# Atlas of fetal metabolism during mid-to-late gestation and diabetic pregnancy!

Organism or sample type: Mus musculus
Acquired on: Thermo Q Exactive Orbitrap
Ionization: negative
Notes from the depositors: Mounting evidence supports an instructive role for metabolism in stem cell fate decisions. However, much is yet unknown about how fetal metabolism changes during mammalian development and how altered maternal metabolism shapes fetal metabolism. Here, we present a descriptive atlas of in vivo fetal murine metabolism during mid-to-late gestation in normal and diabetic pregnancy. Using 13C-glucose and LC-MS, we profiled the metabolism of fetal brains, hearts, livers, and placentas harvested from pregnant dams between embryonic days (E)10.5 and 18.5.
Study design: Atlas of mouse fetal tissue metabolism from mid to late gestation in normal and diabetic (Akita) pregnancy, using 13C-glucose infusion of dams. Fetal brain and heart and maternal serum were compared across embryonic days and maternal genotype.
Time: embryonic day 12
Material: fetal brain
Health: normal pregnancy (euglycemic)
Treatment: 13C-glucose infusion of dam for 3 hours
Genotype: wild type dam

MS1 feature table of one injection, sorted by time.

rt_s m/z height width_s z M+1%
659 205.0334 3.4e4 24 - -
659 579.9512 3.3e4 20 - -
659 486.9908 2.9e4 20 - -
659 504.4403 2.9e4 17 - -
659 171.9990 2.7e4 24 - -
659 128.0700 1.6e4 27 - -
659 363.9791 1.6e4 35 - -
659 601.9336 1.5e4 17 - -
659 519.9216 1.4e4 24 - -
659 537.9317 1.3e4 14 - -
659 261.4724 1.1e4 17 - -
662 191.0441 3.8e4 14 - -
662 272.9714 3.2e4 24 - -
662 300.4567 3.2e4 27 - -
662 492.9595 2.8e4 17 - -
662 130.0311 2.7e4 17 - -
662 601.9199 2.0e4 17 - -
662 249.1436 1.7e4 17 - -
662 184.9333 1.6e4 44 - -
662 265.9725 1.5e4 24 - -
666 402.0540 8.3e4 17 - -
666 286.0667 6.7e4 21 - -
666 94.9913 5.6e4 102 - -
666 326.0589 5.4e4 17 - -
666 248.0221 2.6e4 28 - -
666 189.1233 2.5e4 17 - -
666 254.9119 1.6e4 66 - -
666 77.0129 9.0e3 83 - -
669 304.0596 6.6e4 20 - -
669 176.9344 2.6e4 130 - -
669 462.0644 2.0e4 14 - -
669 623.9005 1.8e4 24 - -
669 370.0008 1.3e4 18 - -
669 198.9161 9.8e3 87 - -
673 422.0855 1.2e5 18 1 21
673 368.9974 2.6e4 28 - -
673 432.9686 2.4e4 21 - -
676 117.0176 2.1e5 21 1 6
676 131.0809 8.8e4 28 - -
676 161.0074 6.5e4 14 - -
676 174.9453 5.0e4 97 - -
676 116.9812 4.9e4 28 - -
676 464.0954 3.5e4 17 - -
676 251.0399 2.1e4 24 - -
676 386.0316 1.9e4 21 - -
676 189.0717 1.5e4 21 - -
676 72.9915 1.0e4 73 - -
679 247.9622 1.1e5 21 - -
679 94.9913 7.0e4 14 - -
679 118.9498 6.7e4 94 - -
679 149.9849 4.3e4 17 - -
679 269.9444 2.4e4 17 - -
679 180.9507 2.2e4 97 - -
679 336.0556 2.1e4 21 - -
679 260.8909 1.5e4 76 - -
679 253.0850 1.1e4 83 - -
679 91.0295 1.1e4 77 - -
683 238.8687 1.8e5 25 - -
683 237.8698 1.7e5 25 - -
683 234.8707 1.5e5 25 - -
683 239.8700 9.5e4 25 - -
683 236.8690 9.3e4 25 - -
683 162.8917 7.1e4 28 - -
683 160.8909 4.8e4 25 - -
683 159.8922 4.1e4 28 - -
683 216.9269 3.7e4 94 - -
683 161.8923 2.3e4 31 - -
683 197.0078 2.0e4 21 - -
683 318.8465 1.6e4 21 - -
683 163.9974 1.3e4 17 - -
683 167.9426 1.3e4 76 - -
683 241.8688 1.2e4 17 - -
683 163.0597 9.8e3 80 - -
687 242.8714 8.8e4 25 - -
687 158.9423 6.9e4 83 - -
687 156.8931 3.4e4 28 - -
687 164.8938 2.7e4 28 - -
687 158.8914 2.3e4 25 - -
687 238.9093 2.0e4 94 - -
687 235.9523 1.2e4 14 - -
687 171.9586 1.0e4 21 - -
690 302.0503 2.7e4 18 - -
690 182.9290 2.6e4 45 - -
690 382.9509 1.6e4 55 - -
690 436.9638 1.5e4 14 - -
690 184.9356 1.3e4 45 - -
690 252.9231 1.2e4 56 - -
690 220.8983 9.2e3 32 - -
694 585.0441 1.4e5 17 1 21
694 218.0291 1.1e5 17 1 23
694 601.0071 7.0e4 17 1 34
694 156.0033 2.4e4 21 - -
694 622.9896 2.4e4 17 - -
694 607.0273 1.6e4 17 - -
694 604.0163 1.5e4 14 - -
694 698.9826 1.5e4 14 - -
694 458.9457 1.4e4 48 - -
694 99.0070 1.2e4 136 - -
694 149.0590 9.1e3 17 - -
697 582.0340 1.2e5 17 1 45
